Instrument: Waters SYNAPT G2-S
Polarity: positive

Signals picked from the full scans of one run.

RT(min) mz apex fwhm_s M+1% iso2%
9.10 658.405 1.8e4 13 - -
9.10 765.011 1.7e4 30 99 -
9.10 840.536 1.6e4 13 82 -
9.10 753.465 1.2e4 47 56 -
9.10 631.393 1.1e4 21 - -
9.10 646.069 8.1e3 16 110 -
9.17 723.464 5.4e4 13 45 -
9.17 720.985 2.1e4 25 83 -
9.17 818.524 1.9e4 13 58 -
9.17 709.442 1.7e4 16 51 -
9.17 712.983 1.4e4 13 - -
9.17 637.392 9.9e3 25 - -
9.17 816.042 9.3e3 34 - -
9.17 732.451 6.9e3 52 - -
9.25 728.459 2.4e5 18 24 11
9.25 684.433 1.3e5 14 - -
9.25 766.527 1.1e5 18 - -
9.25 679.438 4.9e4 14 74 -
9.25 606.391 4.7e4 18 - -
9.25 701.450 4.5e4 18 70 -
9.25 774.495 3.3e4 27 42 -
9.25 796.510 2.0e4 18 - -
9.25 676.959 1.8e4 30 - -
9.25 817.514 1.5e4 27 - -
9.25 772.016 1.3e4 27 - -
9.25 590.381 1.1e4 25 - -
9.25 750.497 9.4e3 27 - -
9.31 596.382 3.1e5 21 - -
9.31 640.408 1.7e5 18 - -
9.31 657.425 4.0e4 21 - -
9.31 752.485 2.7e4 18 - -
9.31 825.531 1.4e4 18 - -
9.31 665.413 1.3e4 27 57 -
9.31 847.542 1.2e4 48 - -
9.31 133.086 8.9e3 82 - -
9.31 177.112 6.9e3 78 - -
9.31 688.428 6.2e3 38 - -
9.31 762.588 5.7e3 78 - -
9.40 786.596 1.4e5 57 45 21
9.40 708.458 3.5e4 14 - -
9.40 803.515 1.8e4 22 68 -
9.40 764.518 1.8e4 38 38 -
9.40 706.480 1.3e4 30 - -
9.40 738.461 9.8e3 39 - -
9.40 644.398 5.4e3 34 - -
9.40 760.972 5.1e3 22 - -
9.46 184.073 3.7e4 21 - -
9.46 686.446 3.0e4 13 42 -
9.46 781.502 1.8e4 21 65 -
9.46 698.449 1.6e4 25 - -
9.46 785.500 1.3e4 25 - -
9.46 717.448 9.7e3 26 51 -
9.46 716.445 9.7e3 25 - -
9.46 783.486 8.5e3 35 - -
9.46 695.434 8.4e3 30 63 -
9.46 704.446 7.2e3 25 - -
9.46 756.549 6.6e3 55 - -
9.46 739.450 6.6e3 51 - -
9.46 768.547 5.5e3 61 - -
9.46 831.528 4.5e3 35 - -
9.46 661.408 4.3e3 27 - -
9.46 819.539 3.3e3 35 - -
9.55 524.368 2.3e6 16 - -
9.55 782.565 7.8e5 47 45 -
9.55 547.354 1.1e5 13 - -
9.55 395.366 2.5e4 16 - -
9.55 664.432 2.3e4 13 - -
9.55 813.680 1.9e4 60 55 -
9.55 759.491 1.8e4 16 67 -
9.55 591.386 1.4e4 22 - -
9.55 832.535 1.3e4 25 - -
9.55 767.483 1.2e4 21 - -
9.55 742.471 1.2e4 30 - -
9.55 815.694 1.1e4 48 - -
9.55 787.502 1.0e4 30 - -
9.55 824.556 9.9e3 34 - -
9.55 689.556 9.6e3 18 - -
9.55 744.550 9.0e3 61 52 -
9.55 843.537 8.6e3 26 - -
9.55 763.479 8.5e3 30 44 -
9.55 780.504 8.4e3 30 - -
9.55 758.472 7.8e3 47 59 -
9.55 789.496 7.8e3 30 - -
9.55 725.461 7.7e3 39 - -
9.55 824.530 7.3e3 30 - -
9.55 838.546 6.6e3 30 - -
9.55 809.517 6.3e3 16 - -
9.55 835.522 5.9e3 30 - -
9.55 748.481 5.6e3 48 - -
9.55 801.500 5.4e3 26 - -
9.55 832.573 5.4e3 64 - -
9.55 762.495 5.3e3 21 - -
9.55 734.470 4.9e3 39 70 -
9.55 785.650 4.7e3 52 - -
9.55 818.018 4.6e3 35 - -
9.55 834.021 4.6e3 18 117 -
9.55 811.663 4.4e3 38 - -
9.55 746.457 4.4e3 35 - -
9.61 804.548 3.1e5 30 46 -
9.61 808.580 1.2e5 55 44 19
9.61 820.522 6.9e4 30 55 -
9.61 737.477 1.9e4 21 - -
9.61 812.611 1.9e4 55 53 26
9.61 824.549 1.6e4 39 59 -
9.61 810.522 1.4e4 25 - -
9.61 834.595 1.2e4 48 53 -
9.61 789.511 1.1e4 25 45 52
9.61 828.541 1.1e4 44 - -
9.61 787.664 1.1e4 52 64 -
9.61 749.472 9.7e3 26 - -
9.61 788.513 9.6e3 21 - -
9.61 795.508 9.5e3 30 - -
9.61 757.487 9.3e3 30 74 -
9.61 793.498 8.6e3 35 - -
9.61 731.461 8.5e3 13 - -
9.61 748.466 8.4e3 30 - -
9.61 794.511 8.2e3 25 - -
9.61 682.431 7.9e3 21 - -
9.61 844.525 7.5e3 44 46 -
9.61 744.478 7.3e3 39 56 -
9.61 776.491 7.2e3 25 - -
9.61 787.487 6.9e3 25 - -
9.61 703.443 6.7e3 18 - -
9.61 777.483 6.7e3 35 - -
9.61 692.439 6.6e3 21 - -
9.61 764.473 6.4e3 30 - -
9.61 802.501 6.3e3 44 - -
9.61 722.463 6.2e3 30 67 -
9.61 801.513 6.1e3 47 - -
9.61 807.520 5.3e3 21 - -
9.61 770.564 5.0e3 52 - -
9.61 803.014 4.3e3 21 - -
9.61 816.506 4.2e3 25 - -
9.61 793.547 4.2e3 26 - -
9.61 839.527 4.1e3 21 - -
9.61 756.484 4.1e3 48 - -
9.61 681.445 3.7e3 44 - -
9.67 693.451 1.7e4 25 - -
9.67 715.459 1.5e4 21 - -
9.67 766.497 1.4e4 21 - -
9.67 846.536 1.3e4 35 - -
9.67 820.580 1.1e4 25 58 -
9.67 792.504 1.0e4 25 - -
9.67 799.509 9.8e3 35 - -
9.67 814.515 8.7e3 21 - -
9.67 673.420 8.6e3 25 - -
9.67 757.478 8.3e3 25 - -
9.67 773.498 8.0e3 38 57 -
9.67 823.516 7.6e3 26 - -
9.67 712.448 7.5e3 34 - -
9.67 689.433 7.3e3 26 - -
9.67 819.509 7.0e3 30 - -
9.67 837.528 7.0e3 30 - -
9.67 842.558 6.9e3 18 66 -
9.67 769.493 6.8e3 43 - -
9.67 836.530 6.7e3 21 - -
9.67 736.478 6.4e3 44 - -
9.67 800.492 6.3e3 25 - -
9.67 839.544 6.2e3 30 - -
9.67 818.601 6.1e3 21 - -
9.67 779.486 5.6e3 21 - -
9.67 779.509 5.4e3 25 - -
9.67 780.486 5.3e3 21 - -
9.67 806.505 5.3e3 30 - -
9.67 758.990 5.3e3 30 - -
9.67 740.477 5.2e3 69 - -
9.67 700.441 5.1e3 25 - -
9.67 807.506 5.0e3 30 - -
9.67 744.458 4.5e3 26 - -
9.67 170.096 4.4e3 30 - -
9.67 761.492 4.4e3 35 - -
9.67 677.419 4.4e3 26 - -
9.67 695.418 3.8e3 26 - -
9.67 729.971 3.5e3 30 - -
9.75 830.562 3.0e4 39 50 -
9.75 848.543 1.0e4 35 - -
9.75 747.475 8.1e3 30 - -
9.75 808.528 6.4e3 30 - -
9.75 783.506 5.9e3 21 - -
9.75 825.516 5.4e3 25 - -
9.75 817.540 5.2e3 17 - -
9.82 806.560 7.9e4 35 45 -
9.82 732.550 4.5e4 22 43 14
9.82 822.530 2.1e4 34 57 -
9.82 754.532 2.0e4 17 - -
9.82 770.506 8.7e3 30 55 -
9.82 737.452 6.0e3 50 - -
9.82 747.488 5.0e3 34 - -
9.90 780.548 7.3e5 17 43 -
9.90 784.579 2.1e5 22 42 -
9.90 796.521 1.5e5 17 44 18
9.90 369.350 6.0e4 13 - -
9.90 721.473 1.8e4 46 50 -
9.90 758.679 6.5e3 30 43 -
9.90 758.609 5.3e3 21 - -
9.90 766.572 4.2e3 17 - -
9.96 758.566 1.7e6 24 44 11
10.04 308.294 3.7e5 21 - -
10.04 749.497 4.8e3 24 - -
10.04 765.485 3.8e3 41 - -
